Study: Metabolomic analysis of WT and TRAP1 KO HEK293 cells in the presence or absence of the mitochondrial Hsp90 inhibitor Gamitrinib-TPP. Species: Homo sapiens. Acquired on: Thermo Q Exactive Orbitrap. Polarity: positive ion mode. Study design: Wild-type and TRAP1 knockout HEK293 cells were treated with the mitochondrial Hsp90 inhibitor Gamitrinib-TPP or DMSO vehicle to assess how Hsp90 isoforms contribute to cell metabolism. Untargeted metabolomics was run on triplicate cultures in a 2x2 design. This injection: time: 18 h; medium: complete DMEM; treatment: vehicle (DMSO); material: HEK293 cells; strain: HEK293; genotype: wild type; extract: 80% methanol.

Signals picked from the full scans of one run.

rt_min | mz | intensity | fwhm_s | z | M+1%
2.08 | 354.249 | 5.4e4 | 14 | - | -
2.08 | 740.522 | 4.6e4 | 12 | - | -
2.08 | 187.097 | 4.0e4 | 15 | - | -
2.08 | 370.280 | 3.6e4 | 12 | - | -
2.08 | 716.522 | 3.6e4 | 12 | - | -
2.08 | 397.201 | 3.1e4 | 11 | - | -
2.08 | 321.191 | 2.9e4 | 9 | - | -
2.08 | 295.118 | 2.5e4 | 7 | - | -
2.08 | 776.580 | 2.3e4 | 14 | - | -
2.08 | 176.107 | 1.9e4 | 6 | - | -
2.10 | 404.207 | 2.2e5 | 11 | 1 | 18
2.10 | 387.193 | 1.7e5 | 11 | 1 | 28
2.10 | 706.538 | 1.3e5 | 15 | - | -
2.10 | 746.605 | 9.7e4 | 15 | 1 | 49
2.10 | 368.228 | 9.3e4 | 12 | - | -
2.10 | 678.507 | 4.4e4 | 11 | - | -
2.10 | 165.091 | 4.3e4 | 12 | - | -
2.10 | 75.100 | 3.5e4 | 35 | - | -
2.10 | 627.534 | 2.1e4 | 11 | - | -
2.12 | 284.186 | 1.6e5 | 12 | 1 | 19
2.12 | 387.180 | 1.4e5 | 11 | 1 | 26
2.12 | 280.175 | 1.2e5 | 10 | - | -
2.12 | 263.149 | 6.8e4 | 9 | - | -
2.12 | 256.191 | 4.2e4 | 14 | - | -
2.12 | 769.556 | 4.1e4 | 14 | - | -
2.12 | 762.530 | 3.2e4 | 13 | - | -
2.12 | 836.541 | 2.4e4 | 9 | - | -
2.12 | 188.176 | 1.9e4 | 32 | - | -
2.15 | 123.081 | 2.7e4 | 32 | - | -
2.15 | 211.144 | 2.3e4 | 34 | - | -
2.15 | 140.082 | 2.0e4 | 57 | - | -
2.15 | 719.577 | 1.9e4 | 10 | - | -
2.15 | 729.590 | 1.8e4 | 13 | - | -
2.17 | 316.212 | 1.2e5 | 13 | 1 | 17
2.17 | 701.559 | 5.6e4 | 17 | 1 | 44
2.17 | 326.254 | 5.2e4 | 15 | - | -
2.17 | 356.265 | 4.4e4 | 9 | - | -
2.17 | 342.249 | 3.6e4 | 13 | - | -
2.17 | 309.227 | 3.3e4 | 14 | - | -
2.17 | 763.594 | 3.1e4 | 15 | - | -
2.17 | 790.563 | 2.1e4 | 18 | - | -
2.17 | 142.061 | 2.0e4 | 81 | - | -
2.19 | 298.222 | 1.8e5 | 11 | 1 | 14
2.19 | 312.238 | 6.7e4 | 10 | - | -
2.19 | 252.159 | 2.6e4 | 10 | - | -
2.19 | 675.543 | 2.4e4 | 17 | - | -
2.21 | 703.575 | 1.7e5 | 17 | 1 | 44
2.21 | 152.071 | 3.3e4 | 11 | - | -
2.21 | 225.196 | 2.2e4 | 18 | - | -
2.23 | 207.159 | 3.7e4 | 10 | - | -
2.23 | 238.120 | 2.8e4 | 10 | - | -
2.23 | 281.196 | 2.8e4 | 12 | - | -
2.23 | 268.212 | 2.7e4 | 10 | - | -
2.23 | 224.186 | 2.2e4 | 6 | - | -
2.23 | 537.166 | 2.0e4 | 255 | - | -
2.25 | 237.170 | 1.3e5 | 10 | 1 | 9
2.25 | 254.196 | 7.8e4 | 10 | - | -
2.25 | 238.144 | 2.5e4 | 10 | - | -
2.27 | 251.185 | 7.3e4 | 13 | - | -
2.27 | 170.129 | 4.7e4 | 44 | - | -
2.27 | 284.207 | 2.7e4 | 12 | - | -
2.27 | 178.036 | 2.4e4 | 10 | - | -
2.27 | 226.144 | 1.9e4 | 8 | - | -
2.29 | 647.459 | 2.0e4 | 24 | - | -
2.32 | 240.181 | 6.2e4 | 10 | - | -
2.32 | 223.154 | 6.2e4 | 10 | - | -
2.32 | 672.409 | 4.7e4 | 20 | - | -
2.32 | 273.091 | 2.6e4 | 14 | - | -
2.32 | 716.937 | 2.1e4 | 16 | - | -
2.32 | 352.321 | 1.8e4 | 30 | - | -
2.34 | 584.357 | 4.9e4 | 21 | 2 | 57
2.34 | 606.370 | 4.5e4 | 20 | - | -
2.34 | 608.385 | 4.0e4 | 13 | - | -
2.34 | 562.344 | 3.7e4 | 24 | 2 | 66
2.34 | 652.412 | 3.2e4 | 13 | - | -
2.34 | 518.318 | 2.4e4 | 23 | - | -
2.34 | 738.448 | 2.1e4 | 20 | 2 | 82
2.34 | 260.168 | 1.9e4 | 11 | - | -
2.36 | 628.383 | 5.4e4 | 16 | 2 | 56
2.36 | 564.359 | 5.2e4 | 14 | 1 | 31
2.36 | 650.396 | 4.4e4 | 18 | 2 | 73
2.36 | 250.178 | 1.8e4 | 66 | - | -
2.38 | 179.128 | 5.8e4 | 11 | - | -
2.38 | 694.422 | 3.5e4 | 18 | 2 | 67
2.38 | 648.380 | 2.7e4 | 13 | - | -
2.40 | 520.333 | 7.0e4 | 15 | 1 | 28
2.40 | 196.155 | 3.8e4 | 9 | - | -
2.40 | 604.354 | 3.2e4 | 14 | - | -
2.40 | 434.339 | 3.2e4 | 19 | - | -
2.40 | 672.911 | 3.1e4 | 18 | - | -
2.40 | 606.871 | 2.8e4 | 20 | - | -
2.40 | 716.435 | 2.8e4 | 18 | - | -
2.40 | 179.064 | 2.4e4 | 15 | - | -
2.40 | 692.406 | 2.3e4 | 14 | - | -
2.43 | 152.107 | 2.6e5 | 11 | 1 | 10
2.43 | 476.307 | 9.8e4 | 15 | 1 | 24
2.43 | 246.152 | 5.7e4 | 11 | - | -
2.43 | 516.302 | 2.6e4 | 15 | - | -
2.43 | 291.199 | 2.4e4 | 12 | - | -
2.45 | 127.073 | 2.4e5 | 12 | - | -
2.45 | 193.144 | 4.8e4 | 22 | - | -
2.45 | 196.133 | 3.7e4 | 12 | - | -
2.45 | 540.331 | 3.1e4 | 21 | - | -
2.45 | 522.356 | 2.9e4 | 23 | - | -
2.45 | 134.096 | 2.1e4 | 17 | - | -
2.45 | 215.125 | 1.8e4 | 9 | - | -
2.47 | 432.280 | 1.4e5 | 12 | 1 | 20
2.47 | 308.207 | 2.7e4 | 9 | - | -
2.47 | 560.328 | 2.6e4 | 15 | - | -
2.47 | 112.051 | 2.5e4 | 161 | - | -
2.47 | 140.057 | 2.2e4 | 13 | - | -
2.49 | 230.248 | 9.9e4 | 16 | 1 | 16
2.49 | 232.137 | 2.3e4 | 11 | - | -
2.51 | 388.254 | 1.6e5 | 12 | 1 | 18
2.51 | 412.254 | 3.4e4 | 12 | - | -
2.56 | 496.340 | 4.8e4 | 20 | 1 | 28
2.58 | 344.228 | 1.9e5 | 12 | 1 | 16
2.58 | 368.228 | 9.2e4 | 11 | 1 | 14
2.58 | 338.217 | 3.8e4 | 13 | - | -
2.58 | 327.201 | 2.2e4 | 9 | - | -
2.60 | 265.129 | 2.0e4 | 16 | - | -
2.63 | 300.202 | 1.6e5 | 12 | 1 | 13
2.63 | 283.175 | 5.0e4 | 12 | - | -
2.63 | 218.121 | 2.2e4 | 9 | - | -
2.67 | 196.097 | 2.5e4 | 12 | - | -
2.69 | 324.202 | 1.1e5 | 12 | 1 | 15
2.69 | 272.131 | 7.1e4 | 11 | 1 | 25
2.69 | 186.113 | 4.3e4 | 13 | - | -
2.69 | 329.158 | 1.8e4 | 9 | - | -
2.71 | 354.212 | 2.5e4 | 12 | - | -
2.74 | 239.149 | 1.9e5 | 12 | 1 | 9
2.74 | 256.175 | 1.5e5 | 12 | 1 | 9
2.74 | 343.295 | 3.7e4 | 17 | - | -
2.74 | 261.131 | 2.3e4 | 9 | - | -
2.76 | 114.087 | 2.8e4 | 17 | - | -
2.80 | 114.087 | 6.5e4 | 15 | - | -
2.80 | 144.048 | 3.8e4 | 12 | - | -
2.83 | 204.105 | 6.0e4 | 11 | - | -
2.83 | 115.088 | 4.3e4 | 12 | - | -
2.83 | 96.081 | 3.4e4 | 12 | - | -
2.83 | 174.149 | 3.4e4 | 16 | - | -
2.85 | 155.118 | 1.9e5 | 12 | 1 | 11
2.85 | 265.112 | 3.3e4 | 16 | - | -
2.85 | 517.331 | 3.0e4 | 19 | - | -
2.85 | 81.047 | 2.7e4 | 15 | - | -
2.85 | 79.054 | 2.3e4 | 9 | - | -
2.85 | 235.098 | 2.1e4 | 16 | - | -
2.85 | 121.975 | 2.1e4 | 224 | - | -
2.85 | 280.175 | 2.0e4 | 19 | - | -
2.87 | 310.186 | 5.8e4 | 11 | - | -
2.89 | 212.149 | 1.0e5 | 11 | - | -
2.89 | 217.105 | 7.8e4 | 11 | - | -
2.89 | 340.259 | 2.3e4 | 16 | - | -
2.91 | 244.035 | 5.8e4 | 11 | - | -
2.91 | 203.008 | 3.7e4 | 11 | - | -
2.91 | 114.088 | 3.6e4 | 7 | - | -
2.91 | 151.073 | 2.9e4 | 16 | - | -
2.91 | 153.052 | 2.0e4 | 47 | - | -
2.94 | 181.026 | 7.4e4 | 5 | - | -
2.94 | 172.097 | 5.8e4 | 11 | - | -
2.94 | 239.079 | 2.7e4 | 9 | - | -
2.94 | 108.056 | 2.7e4 | 43 | - | -
2.94 | 186.185 | 2.0e4 | 256 | - | -
2.96 | 129.102 | 6.1e4 | 107 | - | -
2.96 | 82.945 | 2.3e4 | 245 | - | -
2.98 | 353.048 | 4.7e4 | 11 | - | -
3.00 | 150.055 | 3.2e4 | 15 | - | -
3.00 | 182.081 | 2.5e4 | 11 | - | -
3.05 | 249.134 | 3.8e4 | 11 | - | -
3.05 | 266.160 | 3.5e4 | 8 | - | -
3.05 | 271.115 | 2.8e4 | 9 | - | -
3.05 | 181.015 | 2.3e4 | 8 | - | -
3.07 | 134.081 | 6.2e4 | 8 | - | -
3.07 | 279.170 | 5.8e4 | 11 | - | -
3.09 | 213.052 | 2.9e4 | 5 | - | -
3.09 | 311.152 | 1.9e4 | 8 | - | -
3.12 | 168.123 | 2.2e5 | 5 | - | -
3.12 | 173.079 | 2.2e5 | 7 | - | -
3.12 | 244.191 | 1.9e5 | 7 | - | -
3.12 | 226.180 | 1.2e5 | 7 | - | -
3.12 | 245.186 | 1.0e5 | 7 | - | -
3.12 | 225.135 | 7.9e4 | 7 | - | -
3.12 | 190.090 | 7.6e4 | 5 | - | -
3.12 | 218.139 | 6.8e4 | 11 | - | -
3.12 | 266.173 | 6.7e4 | 7 | - | -
3.12 | 133.086 | 2.4e4 | 13 | - | -
3.14 | 265.155 | 2.2e4 | 7 | - | -
3.16 | 158.964 | 7.5e4 | 16 | - | -
3.16 | 230.175 | 3.6e4 | 7 | - | -
3.16 | 288.217 | 3.3e4 | 7 | - | -
3.16 | 153.063 | 3.1e4 | 9 | - | -
3.16 | 450.321 | 2.9e4 | 9 | - | -
3.16 | 212.165 | 2.6e4 | 8 | - | -
3.18 | 175.034 | 1.4e5 | 37 | - | -
3.18 | 199.991 | 1.2e5 | 16 | - | -
3.18 | 216.061 | 4.0e4 | 40 | - | -
3.18 | 125.084 | 3.2e4 | 11 | - | -
3.18 | 241.017 | 3.1e4 | 13 | - | -
3.18 | 191.008 | 2.9e4 | 36 | - | -
3.25 | 100.112 | 8.1e4 | 97 | - | -
3.31 | 181.108 | 5.1e4 | 26 | - | -
3.38 | 204.123 | 1.9e4 | 50 | - | -
3.40 | 299.101 | 9.7e4 | 29 | - | -
3.40 | 300.093 | 3.9e4 | 29 | - | -
3.49 | 120.048 | 6.5e4 | 24 | - | -
3.51 | 146.060 | 1.9e4 | 27 | - | -
3.56 | 104.107 | 2.4e4 | 118 | - | -
3.62 | 97.040 | 8.6e4 | 69 | - | -
3.62 | 139.061 | 2.0e4 | 234 | - | -
3.71 | 161.092 | 4.6e4 | 27 | - | -
3.80 | 165.926 | 2.3e4 | 189 | - | -
3.82 | 96.056 | 3.5e4 | 255 | - | -
3.82 | 108.056 | 3.0e4 | 13 | - | -
3.87 | 86.024 | 4.6e4 | 242 | - | -
3.91 | 139.098 | 2.2e4 | 25 | - | -
3.96 | 168.090 | 2.7e4 | 24 | - | -
4.00 | 260.186 | 5.7e4 | 48 | - | -
4.00 | 197.103 | 2.9e4 | 21 | - | -
4.07 | 96.922 | 2.7e4 | 143 | - | -
4.07 | 203.184 | 2.1e4 | 133 | - | -
4.07 | 87.055 | 1.8e4 | 249 | - | -
4.09 | 126.066 | 2.4e5 | 25 | 1 | 7
4.11 | 188.092 | 2.7e4 | 30 | - | -
4.11 | 100.051 | 1.8e4 | 247 | - | -
4.18 | 134.060 | 2.1e5 | 7 | - | -
4.25 | 170.071 | 4.7e4 | 8 | - | -
4.25 | 150.078 | 2.3e4 | 45 | - | -
4.25 | 170.065 | 2.0e4 | 21 | - | -
4.27 | 263.096 | 1.5e5 | 30 | - | -
4.27 | 170.073 | 1.0e5 | 17 | - | -
4.31 | 151.061 | 4.6e4 | 12 | - | -
4.33 | 215.091 | 2.8e4 | 20 | - | -
4.35 | 170.091 | 5.7e4 | 25 | - | -
4.35 | 135.063 | 4.2e4 | 21 | - | -
4.35 | 400.031 | 3.6e4 | 26 | - | -
4.35 | 170.093 | 2.5e4 | 22 | - | -
4.35 | 264.100 | 2.1e4 | 24 | - | -
4.38 | 415.001 | 4.7e4 | 26 | - | -
4.40 | 283.122 | 8.9e4 | 26 | 1 | 17
4.40 | 192.063 | 4.1e4 | 21 | - | -
4.40 | 195.081 | 3.4e4 | 22 | - | -
4.40 | 274.055 | 2.3e4 | 20 | - | -
4.42 | 399.027 | 1.5e5 | 29 | - | -
4.42 | 196.078 | 1.1e5 | 21 | 1 | 10
4.42 | 213.092 | 6.9e4 | 25 | - | -
4.42 | 171.078 | 6.4e4 | 24 | - | -
4.42 | 355.063 | 5.9e4 | 24 | 1 | 25
4.42 | 302.196 | 5.2e4 | 45 | - | -
4.42 | 440.054 | 2.9e4 | 24 | - | -
4.42 | 456.986 | 2.5e4 | 26 | - | -
4.44 | 170.074 | 1.2e5 | 24 | - | -
4.44 | 124.076 | 7.5e4 | 22 | - | -
4.44 | 193.097 | 2.9e4 | 22 | - | -
4.44 | 484.005 | 2.3e4 | 26 | - | -
4.44 | 170.095 | 2.2e4 | 22 | - | -
4.44 | 189.114 | 1.9e4 | 99 | - | -
4.46 | 170.087 | 9.9e4 | 17 | - | -
4.46 | 151.062 | 6.8e4 | 17 | - | -
4.48 | 170.068 | 2.1e4 | 20 | - | -
4.57 | 208.064 | 3.9e4 | 25 | - | -
4.59 | 112.062 | 1.5e5 | 81 | - | -
4.59 | 126.077 | 8.4e4 | 32 | - | -
4.59 | 161.019 | 5.9e4 | 21 | - | -
4.59 | 113.046 | 5.1e4 | 73 | - | -
4.59 | 127.061 | 5.0e4 | 81 | - | -
4.59 | 111.067 | 4.6e4 | 24 | - | -
4.59 | 151.073 | 3.3e4 | 11 | - | -
4.59 | 190.054 | 2.5e4 | 28 | - | -
4.59 | 98.071 | 2.4e4 | 26 | - | -
4.59 | 85.051 | 2.0e4 | 22 | - | -
4.59 | 149.082 | 2.0e4 | 32 | - | -
4.59 | 127.050 | 1.8e4 | 60 | - | -
4.62 | 150.055 | 1.2e5 | 23 | 1 | 9
4.62 | 225.135 | 4.3e4 | 160 | - | -
4.73 | 123.941 | 2.4e4 | 221 | - | -
4.75 | 147.053 | 2.6e4 | 149 | - | -
4.84 | 162.058 | 2.1e4 | 28 | - | -
4.84 | 374.171 | 1.9e4 | 72 | - | -
4.86 | 247.167 | 2.7e5 | 168 | - | -
4.91 | 207.081 | 1.8e4 | 27 | - | -
4.93 | 246.160 | 2.8e4 | 24 | - | -
4.95 | 134.081 | 4.2e4 | 20 | - | -
5.02 | 268.152 | 8.1e4 | 24 | - | -
5.04 | 217.986 | 2.2e4 | 20 | - | -
5.04 | 187.097 | 2.1e4 | 26 | - | -
5.04 | 141.091 | 1.9e4 | 103 | - | -
5.11 | 206.118 | 3.7e4 | 22 | - | -
5.13 | 118.123 | 2.0e4 | 44 | - | -
5.18 | 180.102 | 5.4e4 | 23 | - | -
5.22 | 215.970 | 2.7e4 | 16 | - | -
5.27 | 244.154 | 8.6e4 | 22 | 1 | 13
5.31 | 240.102 | 1.2e5 | 19 | 1 | 17
5.36 | 174.055 | 2.5e4 | 20 | - | -
5.38 | 150.113 | 8.6e4 | 25 | - | -
5.42 | 236.033 | 8.2e4 | 16 | - | -
5.42 | 152.071 | 4.8e4 | 36 | - | -
5.42 | 273.059 | 1.8e4 | 17 | - | -
5.45 | 251.077 | 3.3e4 | 20 | - | -
5.49 | 248.170 | 3.0e4 | 177 | - | -
5.53 | 268.104 | 3.7e4 | 19 | - | -
5.53 | 212.078 | 2.3e4 | 21 | - | -
5.58 | 254.136 | 2.1e5 | 17 | 1 | 13
5.58 | 173.081 | 4.4e4 | 15 | - | -
5.58 | 85.028 | 3.4e4 | 16 | - | -
5.58 | 270.110 | 1.8e4 | 15 | - | -
5.60 | 233.152 | 5.3e4 | 17 | - | -
5.64 | 207.081 | 2.3e4 | 20 | - | -
5.69 | 365.921 | 2.0e4 | 287 | - | -
5.73 | 137.059 | 3.6e4 | 17 | - | -
5.82 | 123.092 | 6.2e4 | 26 | - | -
5.82 | 147.959 | 2.3e4 | 143 | - | -
5.89 | 148.043 | 3.8e4 | 12 | - | -
5.91 | 114.062 | 4.1e4 | 8 | - | -
5.96 | 271.092 | 1.9e4 | 15 | - | -
5.98 | 177.075 | 6.4e4 | 16 | - | -
6.00 | 115.063 | 7.9e4 | 16 | - | -
6.00 | 173.115 | 3.4e4 | 15 | - | -
6.00 | 172.119 | 2.9e4 | 17 | - | -
6.02 | 152.022 | 9.3e4 | 17 | - | -
6.05 | 166.072 | 7.2e4 | 21 | - | -
6.05 | 114.070 | 4.7e4 | 17 | - | -
6.07 | 114.069 | 1.2e5 | 12 | 1 | 9
6.07 | 114.062 | 6.5e4 | 12 | - | -
6.07 | 114.072 | 2.8e4 | 7 | - | -
6.07 | 114.072 | 2.3e4 | 16 | - | -
6.14 | 197.128 | 3.5e4 | 16 | - | -
6.14 | 192.102 | 2.1e4 | 29 | - | -
6.14 | 182.190 | 1.9e4 | 73 | - | -
6.16 | 267.109 | 6.1e4 | 17 | - | -
6.18 | 115.087 | 5.4e4 | 21 | - | -
6.25 | 139.050 | 2.1e5 | 11 | 1 | 8
6.27 | 85.028 | 7.0e4 | 5 | - | -
6.27 | 152.071 | 4.6e4 | 38 | - | -
6.27 | 160.901 | 3.3e4 | 124 | - | -
6.27 | 189.970 | 2.9e4 | 133 | - | -
6.27 | 323.909 | 2.3e4 | 49 | - | -
6.27 | 285.082 | 1.9e4 | 9 | - | -
6.27 | 270.965 | 1.9e4 | 50 | - | -
6.29 | 175.045 | 3.5e4 | 17 | - | -
6.29 | 304.899 | 2.6e4 | 92 | - | -
6.31 | 199.181 | 5.5e4 | 25 | - | -
6.31 | 126.066 | 4.7e4 | 53 | - | -
6.31 | 232.049 | 2.8e4 | 17 | - | -
6.33 | 204.994 | 3.3e4 | 41 | - | -
6.33 | 233.113 | 3.2e4 | 18 | - | -
6.33 | 197.027 | 2.7e4 | 12 | - | -
6.33 | 208.082 | 2.1e4 | 22 | - | -
6.33 | 154.086 | 1.9e4 | 250 | - | -
6.35 | 219.137 | 2.2e5 | 15 | - | -
6.35 | 189.074 | 5.5e4 | 17 | - | -
6.35 | 207.081 | 4.8e4 | 9 | - | -
6.35 | 288.030 | 3.8e4 | 21 | - | -
6.35 | 220.971 | 2.8e4 | 86 | - | -
6.35 | 192.138 | 2.5e4 | 5 | - | -
6.35 | 278.903 | 2.3e4 | 64 | - | -
6.38 | 159.065 | 1.4e5 | 14 | 1 | 5
6.38 | 256.095 | 8.0e4 | 13 | - | -
6.38 | 181.047 | 4.6e4 | 14 | - | -
6.38 | 352.968 | 2.0e4 | 37 | - | -
6.38 | 390.348 | 1.9e4 | 13 | - | -
6.40 | 85.028 | 1.1e5 | 12 | - | -
6.40 | 155.118 | 7.5e4 | 27 | - | -
6.40 | 304.008 | 3.8e4 | 41 | - | -
6.40 | 216.073 | 3.8e4 | 12 | - | -
6.40 | 338.884 | 3.6e4 | 34 | - | -
6.40 | 366.917 | 3.4e4 | 291 | - | -
6.42 | 244.933 | 4.5e4 | 116 | - | -
6.42 | 321.914 | 3.2e4 | 89 | - | -
6.42 | 189.123 | 3.1e4 | 17 | - | -
6.42 | 164.144 | 2.3e4 | 6 | - | -
6.42 | 222.074 | 2.0e4 | 9 | - | -
6.44 | 322.910 | 9.9e4 | 129 | - | -
6.44 | 263.031 | 2.2e4 | 22 | - | -
6.44 | 215.077 | 2.1e4 | 16 | - | -
6.46 | 146.019 | 2.0e5 | 273 | - | -
6.46 | 247.054 | 1.9e4 | 26 | - | -
6.48 | 146.118 | 7.4e4 | 18 | - | -
6.48 | 286.996 | 3.1e4 | 73 | - | -
6.48 | 226.988 | 2.8e4 | 50 | - | -
6.48 | 123.941 | 2.4e4 | 36 | - | -
6.48 | 146.926 | 2.1e4 | 29 | - | -
6.50 | 200.034 | 5.6e4 | 19 | - | -
6.50 | 241.155 | 4.6e4 | 20 | - | -
6.50 | 234.918 | 3.2e4 | 78 | - | -
6.50 | 179.994 | 2.8e4 | 95 | - | -
6.50 | 444.894 | 2.6e4 | 90 | - | -
6.50 | 215.139 | 2.6e4 | 14 | - | -
6.50 | 102.066 | 2.3e4 | 88 | - | -
6.50 | 344.892 | 1.9e4 | 31 | - | -
6.53 | 225.083 | 6.3e4 | 21 | 1 | 25
6.53 | 241.060 | 3.3e4 | 19 | - | -
6.53 | 210.957 | 2.4e4 | 34 | - | -
6.55 | 225.033 | 7.1e4 | 19 | - | -
6.55 | 184.920 | 3.6e4 | 98 | - | -
6.57 | 184.057 | 8.7e4 | 20 | - | -
6.57 | 231.084 | 2.5e4 | 47 | - | -
6.59 | 229.155 | 7.8e4 | 16 | - | -
6.59 | 203.062 | 2.5e4 | 15 | - | -
6.62 | 180.978 | 2.0e4 | 72 | - | -
6.66 | 168.946 | 9.5e4 | 96 | - | -
